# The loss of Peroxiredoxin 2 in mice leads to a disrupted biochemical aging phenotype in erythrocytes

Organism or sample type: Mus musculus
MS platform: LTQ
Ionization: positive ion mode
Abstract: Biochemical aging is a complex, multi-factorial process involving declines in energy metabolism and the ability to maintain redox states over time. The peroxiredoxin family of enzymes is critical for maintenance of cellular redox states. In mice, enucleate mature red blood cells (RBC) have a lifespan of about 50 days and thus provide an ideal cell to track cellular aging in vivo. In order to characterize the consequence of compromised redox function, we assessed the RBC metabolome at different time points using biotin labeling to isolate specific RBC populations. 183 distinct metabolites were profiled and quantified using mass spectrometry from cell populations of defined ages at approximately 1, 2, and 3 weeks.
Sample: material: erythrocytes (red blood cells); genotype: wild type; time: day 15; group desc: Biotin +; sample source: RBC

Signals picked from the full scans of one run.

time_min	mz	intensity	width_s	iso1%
2.95	345.9	1.0e4	2	-
2.95	343.8	1.0e4	6	-
2.95	406.1	9.0e3	2	-
2.95	585.7	8.1e3	3	-
2.95	384.5	7.7e3	5	-
2.95	356.0	7.7e3	2	-
2.95	444.4	7.5e3	3	-
2.96	318.2	2.2e4	3	29
2.96	127.2	2.2e4	49	-
2.96	354.1	1.8e4	2	-
2.96	805.2	1.0e4	4	-
2.96	308.2	9.1e3	4	-
2.96	117.1	9.1e3	27	-
2.96	363.1	8.5e3	3	-
2.96	503.2	7.7e3	4	-
2.97	410.9	3.5e4	8	-
2.97	409.5	1.5e4	14	-
2.97	388.6	8.7e3	1	-
2.97	393.3	7.9e3	6	-
2.98	216.1	2.5e4	8	-
2.98	215.1	2.3e4	11	-
2.98	222.4	1.5e4	2	-
2.98	214.0	4.7e4	3	-
2.98	232.1	2.2e4	7	-
2.99	219.1	4.1e4	2	-
2.99	213.0	3.0e4	3	-
2.99	143.2	2.4e4	13	-
2.99	311.2	1.0e4	3	-
3.00	142.1	4.4e4	2	-
3.00	162.1	1.9e4	13	-
3.00	195.1	5.9e4	35	-
3.00	446.2	4.7e4	2	20
3.00	113.2	1.2e4	14	-
3.00	515.2	7.5e3	3	-
3.01	280.1	2.6e4	2	-
3.01	121.1	2.5e4	12	-
3.01	238.1	8.3e3	7	-
3.02	320.2	8.8e3	3	-
3.02	531.1	8.4e3	2	28
3.03	810.9	9.8e3	12	-
3.03	126.2	8.4e3	24	-
3.03	138.2	1.4e4	13	-
3.04	411.4	4.5e4	6	-
3.04	363.1	9.6e3	2	-
3.06	403.0	8.7e3	7	-
3.08	190.1	2.0e4	25	-
3.08	390.5	8.4e3	2	-
3.09	410.6	2.7e4	6	-
3.09	228.1	1.2e4	12	-
3.09	286.2	8.7e3	3	-
3.10	416.2	1.9e4	2	-
3.10	322.2	8.6e3	6	-
3.10	561.1	1.1e4	3	27
3.10	321.1	1.0e4	4	-
3.10	303.1	1.0e4	2	-
3.12	476.2	6.5e4	2	22
3.12	295.2	8.9e3	5	-
3.13	100.2	3.7e4	48	-
3.13	490.2	2.9e4	2	24
3.14	410.1	2.0e4	5	-
3.14	122.3	9.7e3	5	-
3.15	252.1	8.9e3	9	-
3.15	293.2	7.9e3	5	-
3.16	465.3	8.5e3	3	41
3.17	632.8	1.9e4	3	27
3.17	462.1	1.2e4	3	-
3.17	561.2	9.9e3	2	-
3.17	392.0	9.5e3	6	-
3.17	470.7	2.9e4	2	-
3.17	627.6	2.2e4	3	39
3.17	348.1	1.7e4	2	25
3.17	332.5	1.5e4	2	-
3.17	627.0	1.4e4	4	-
3.17	275.3	1.2e4	3	-
3.17	326.3	1.1e4	3	-
3.17	285.1	1.1e4	6	-
3.17	317.3	9.0e3	2	-
3.17	469.9	8.8e3	2	-
3.17	393.1	8.3e3	2	-
3.17	359.3	8.0e3	2	-
3.17	360.3	7.8e3	3	-
3.17	343.1	7.5e3	7	-
3.18	139.2	3.7e4	4	-
3.18	255.1	3.2e4	3	-
3.18	318.9	1.3e4	2	-
3.18	101.2	1.3e4	29	-
3.18	327.1	1.2e4	2	-
3.18	626.6	1.1e4	4	-
3.18	307.1	8.6e3	3	-
3.19	248.1	2.1e4	3	-
3.19	346.1	1.2e4	3	-
3.19	322.4	9.7e3	4	-
3.20	345.1	1.0e4	5	-
3.20	558.2	8.8e3	1	39
3.20	244.1	1.5e4	21	-
3.21	121.1	2.2e4	13	-
3.21	320.1	1.0e4	2	-
3.23	520.2	6.1e4	2	27
3.23	172.2	4.8e4	16	-
3.23	189.1	2.2e4	5	-
3.23	410.2	2.2e4	2	-
3.23	190.1	1.9e4	22	-
3.23	409.3	1.4e4	7	-
3.23	460.2	1.3e4	2	-
3.23	124.1	6.8e4	22	-
3.23	262.1	1.1e4	24	-
3.23	286.1	9.7e3	21	-
3.24	226.1	2.7e4	3	-
3.24	534.2	2.6e4	2	36
3.24	243.0	1.4e4	4	-
3.24	462.1	1.2e4	3	32
3.25	464.2	9.7e3	3	42
3.25	441.2	2.0e4	3	-
3.25	250.2	1.1e4	12	-
3.26	361.1	4.5e4	2	22
3.26	119.1	1.5e4	29	-
3.26	296.2	1.5e4	3	-
3.26	295.2	1.3e4	6	-
3.26	349.1	1.3e4	2	39
3.26	383.2	9.3e3	9	-
3.27	517.1	1.3e4	2	49
3.29	409.0	1.4e4	4	-
3.30	410.2	2.1e4	13	-
3.30	394.4	5.9e4	4	-
3.30	187.0	2.8e4	47	-
3.30	231.1	1.5e4	13	-
3.30	413.3	8.4e3	6	-
3.30	315.2	8.0e3	2	-
3.31	233.2	1.6e4	3	-
3.31	485.1	1.3e4	2	34
3.31	560.2	7.8e3	2	40
3.32	393.3	9.1e3	6	-
3.32	383.4	8.1e3	7	-
3.33	411.0	4.2e4	7	-
3.33	564.3	4.8e4	2	28
3.33	256.2	1.7e4	11	-
3.34	578.3	2.0e4	2	25
3.34	504.3	8.5e3	2	-
3.35	260.0	1.2e4	21	-
3.35	253.1	9.9e3	20	-
3.36	144.2	1.2e4	17	-
3.36	126.2	9.1e3	24	-
3.36	125.2	1.1e4	13	-
3.37	208.1	3.3e4	8	-
3.37	409.4	1.2e4	8	-
3.38	411.6	4.9e4	12	-
3.38	312.2	1.1e4	4	-
3.39	194.1	3.1e4	46	-
3.39	154.2	1.3e4	6	-
3.39	132.2	1.2e4	23	-
3.39	326.3	1.1e4	4	-
3.39	278.2	1.8e4	26	-
3.41	210.0	3.8e4	19	-
3.41	211.0	2.8e4	7	-
3.41	811.0	1.3e4	13	-
3.42	608.3	3.7e4	2	42
3.42	192.1	3.4e4	3	-
3.42	494.1	8.8e3	4	-
3.43	146.1	3.4e4	2	-
3.43	388.1	8.8e3	6	-
3.43	294.1	7.4e3	3	-
3.44	378.2	1.8e4	3	-
3.44	622.2	1.7e4	2	25
3.44	288.1	1.2e4	20	-
3.44	379.1	9.0e3	3	-
3.44	277.0	8.9e3	4	-
3.44	238.1	8.8e3	15	-
3.44	384.3	8.5e3	4	-
3.44	320.2	8.1e3	7	-
3.44	378.0	1.2e4	3	-
3.44	383.3	1.1e4	7	-
3.45	252.1	8.6e3	4	-
3.46	177.0	2.8e4	35	-
3.46	408.3	1.0e4	8	-
3.46	272.1	1.5e4	9	-
3.47	176.1	3.6e4	7	-
3.47	128.2	1.4e4	8	-
3.48	247.1	9.2e3	15	-
3.49	410.8	2.5e4	2	-
3.49	159.1	2.4e4	8	-
3.49	469.9	1.3e4	2	-
3.50	464.0	6.6e4	2	23
3.50	141.2	1.9e4	7	-
3.50	453.3	9.5e3	3	-
3.50	336.1	9.0e3	3	-
3.51	161.0	2.6e4	35	-
3.51	652.3	2.5e4	2	35
3.51	335.2	2.2e4	3	-
3.51	441.2	1.1e4	2	-
3.52	394.5	6.7e4	5	-
3.52	175.0	3.6e4	22	-
3.52	342.2	1.5e4	2	-
3.52	666.3	9.3e3	1	-
3.52	370.1	8.7e3	2	-
3.52	165.0	2.9e4	22	-
3.52	158.2	2.0e4	33	-
3.52	389.3	1.5e4	3	-
3.52	390.3	1.0e4	3	-
3.52	326.3	7.8e3	10	-
3.53	410.6	2.3e4	2	-
3.53	267.1	1.1e4	3	-
3.53	101.2	7.9e3	4	-
3.53	810.7	7.7e3	4	-
3.54	281.1	2.0e4	5	-
3.54	282.2	1.6e4	4	-
3.54	284.1	1.4e4	4	-
3.54	337.0	1.4e4	4	-
3.54	612.9	9.5e3	3	60
3.54	239.3	6.0e4	3	-
3.54	447.9	4.6e4	2	-
3.54	220.1	3.3e4	4	-
3.54	241.0	2.6e4	3	-
3.54	605.1	2.1e4	3	-
3.54	611.1	2.1e4	3	-
3.54	409.1	1.9e4	2	-
3.54	431.8	1.9e4	2	32
3.54	310.1	1.3e4	10	-
3.54	291.1	1.2e4	4	-
3.54	608.1	1.2e4	3	-
3.54	365.4	1.1e4	4	-
3.54	838.8	8.9e3	4	-
3.55	424.2	5.4e4	3	-
3.55	315.2	4.9e4	2	-
3.55	425.2	4.7e4	3	-
3.55	448.8	4.4e4	1	-
3.55	426.2	4.1e4	3	-
3.55	596.8	3.9e4	1	-
3.55	362.8	3.3e4	2	-
3.55	597.8	3.1e4	3	58
3.55	593.7	3.0e4	3	-
3.55	449.8	2.5e4	3	-
3.55	420.2	2.3e4	3	-
3.55	450.8	2.2e4	2	-
3.55	314.2	2.0e4	6	-
3.55	606.0	1.7e4	2	41
3.55	264.1	1.5e4	6	-
3.55	604.2	1.2e4	3	-
3.55	585.0	1.1e4	3	-
3.55	318.3	9.6e3	6	-
3.55	468.2	8.9e3	4	-
3.56	314.7	7.3e4	2	-
3.56	360.0	7.2e4	2	-
3.56	361.7	6.3e4	2	-
3.56	415.2	4.8e4	2	-
3.56	427.1	4.2e4	3	-
3.56	416.2	4.0e4	2	-
3.56	414.6	3.9e4	4	-
3.56	428.2	3.1e4	3	40
3.56	233.1	3.1e4	2	-
3.56	316.0	3.0e4	3	34
3.56	407.5	2.1e4	4	-
3.56	290.1	1.8e4	3	-
3.56	399.2	1.7e4	3	-
3.56	309.0	1.6e4	5	-
3.56	375.1	1.5e4	3	-
3.56	452.8	1.3e4	2	-
3.56	369.2	1.1e4	5	-
3.56	398.2	1.0e4	2	-
3.56	837.3	9.3e3	3	-
3.56	623.8	8.9e3	4	-
3.56	461.9	8.6e3	3	-
3.56	341.2	7.6e3	4	-
3.56	359.4	3.0e4	3	-
3.56	610.5	2.5e4	2	-
3.56	578.0	2.5e4	2	-
3.56	611.8	1.9e4	3	-
3.56	413.3	1.8e4	4	-
3.56	592.5	1.5e4	3	-
3.56	603.1	1.3e4	4	-
3.56	601.0	1.2e4	3	-
3.56	441.2	1.1e4	4	-
3.56	459.9	9.2e3	4	-
3.57	219.1	5.8e4	3	-
3.57	296.8	3.5e4	4	-
3.57	430.0	2.5e4	4	-
3.57	443.9	2.3e4	3	-
3.57	283.1	2.3e4	3	-
3.57	296.0	2.1e4	5	-
3.57	422.1	1.5e4	2	-
3.57	330.6	1.2e4	2	-
3.57	381.0	1.2e4	4	-
3.57	456.9	1.2e4	3	-
3.57	340.0	1.1e4	2	-
3.57	591.2	9.0e3	4	-
3.57	617.2	8.5e3	2	-
3.57	316.8	7.5e3	3	-
3.58	357.2	3.5e4	2	23
3.58	310.7	2.4e4	2	-
3.58	289.1	2.4e4	3	-
3.58	696.4	1.9e4	1	51
3.58	408.5	1.4e4	2	-
3.58	305.3	1.4e4	3	-
3.58	431.1	1.2e4	2	-
3.58	306.1	8.8e3	2	-
3.58	134.2	5.3e4	4	-
3.58	298.0	2.5e4	3	-
3.58	311.9	2.0e4	4	-
3.58	265.1	1.4e4	4	-
3.58	811.1	1.1e4	5	-
3.58	364.2	9.4e3	4	-
3.58	332.0	8.6e3	15	-
3.59	329.6	3.0e4	3	-
3.59	410.6	2.2e4	4	-
3.59	448.9	9.4e3	1	-
3.60	303.1	8.4e3	8	-
3.61	411.2	3.7e4	5	-
3.61	240.1	3.5e4	3	-
3.62	411.7	4.5e4	11	-
3.62	343.2	2.3e4	2	-
3.62	344.1	1.2e4	2	-
3.62	478.1	1.1e4	2	41
3.62	286.0	9.4e3	2	-
3.62	608.3	8.1e3	3	37
3.63	104.2	1.9e4	38	-
3.63	272.1	1.2e4	7	-
3.63	371.2	1.1e4	10	28
3.63	315.2	8.6e3	3	-
3.64	189.3	3.3e4	3	-
3.64	162.1	1.7e4	21	-
3.64	322.3	7.8e3	6	-
3.65	124.1	7.1e4	39	-
3.65	379.2	3.5e4	2	-
3.65	378.1	2.1e4	2	-
3.65	119.1	1.3e4	32	-
3.65	377.5	1.1e4	3	-
3.65	453.2	8.3e3	3	-
3.65	740.4	7.6e3	2	-
3.65	463.3	1.9e4	2	-
3.65	386.5	1.4e4	3	-
3.66	386.2	1.6e4	3	-
3.67	168.1	5.6e4	75	-
3.67	317.2	9.8e3	3	-
3.67	114.2	4.2e4	96	-
3.67	410.1	2.1e4	7	-
3.67	478.1	7.8e3	3	-
3.68	326.3	9.6e3	4	-
3.69	520.2	9.2e3	7	-
3.70	315.0	1.1e4	5	-
3.71	401.3	5.8e4	2	-
3.71	319.1	2.7e4	2	-
3.71	320.1	1.2e4	5	-
3.71	303.2	8.5e3	2	-
3.72	176.1	3.1e4	24	-
3.72	408.2	2.2e4	4	-
3.72	462.1	1.2e4	3	-
3.72	378.1	8.4e3	3	-
3.72	408.9	1.5e4	6	-
3.72	399.8	9.3e3	2	-
3.72	341.1	9.2e3	3	-
3.74	367.2	7.5e3	3	-
3.75	121.1	1.7e4	15	-
3.76	100.2	3.2e4	39	-
3.76	143.2	2.7e4	8	-
3.76	160.2	2.3e4	38	-
3.77	240.1	4.5e4	2	-
3.77	423.2	3.1e4	2	41
3.77	321.2	3.0e4	2	-
3.77	262.1	1.6e4	2	-
3.77	358.2	1.1e4	2	-
3.77	406.3	7.6e3	4	-
3.77	385.3	1.0e4	15	-
3.77	415.1	8.8e3	5	-
3.78	167.0	5.4e4	96	-
3.78	430.3	1.4e4	2	-
3.78	421.3	7.6e3	4	-
3.79	125.2	1.1e4	18	-
3.79	335.2	9.8e3	8	-
3.79	149.0	6.7e4	76	-
3.79	101.2	6.4e4	2	-
3.79	163.1	3.6e4	13	-
3.79	462.3	2.0e4	3	-
3.80	462.1	1.3e4	3	-
3.80	118.2	1.3e4	32	-
3.80	362.3	1.2e4	2	-
3.80	463.2	1.1e4	2	-
3.81	378.0	5.9e4	2	32
3.81	377.0	3.6e4	2	-
3.81	361.2	2.2e4	2	-
3.81	383.3	2.0e4	5	-
3.81	384.3	1.2e4	2	-
3.81	382.3	1.1e4	2	-
3.81	359.3	1.0e4	6	-
3.81	360.2	7.7e3	3	-
3.81	416.2	7.6e3	3	-
3.81	256.2	2.7e4	8	-
3.81	254.1	2.6e4	2	-
3.81	319.0	2.3e4	2	-
3.81	376.2	1.8e4	3	-
3.81	345.2	1.3e4	5	-
3.81	332.1	1.3e4	3	-
3.81	398.1	7.9e3	11	-
3.82	103.2	3.1e4	97	-
3.82	445.3	1.9e4	3	-
3.82	436.9	1.3e4	2	36
3.83	434.2	1.5e4	2	-
3.83	452.2	1.0e4	2	-
3.83	393.0	9.0e3	5	-
3.83	453.0	7.5e3	5	-
3.84	410.6	3.1e4	3	-
3.84	409.3	1.3e4	20	-
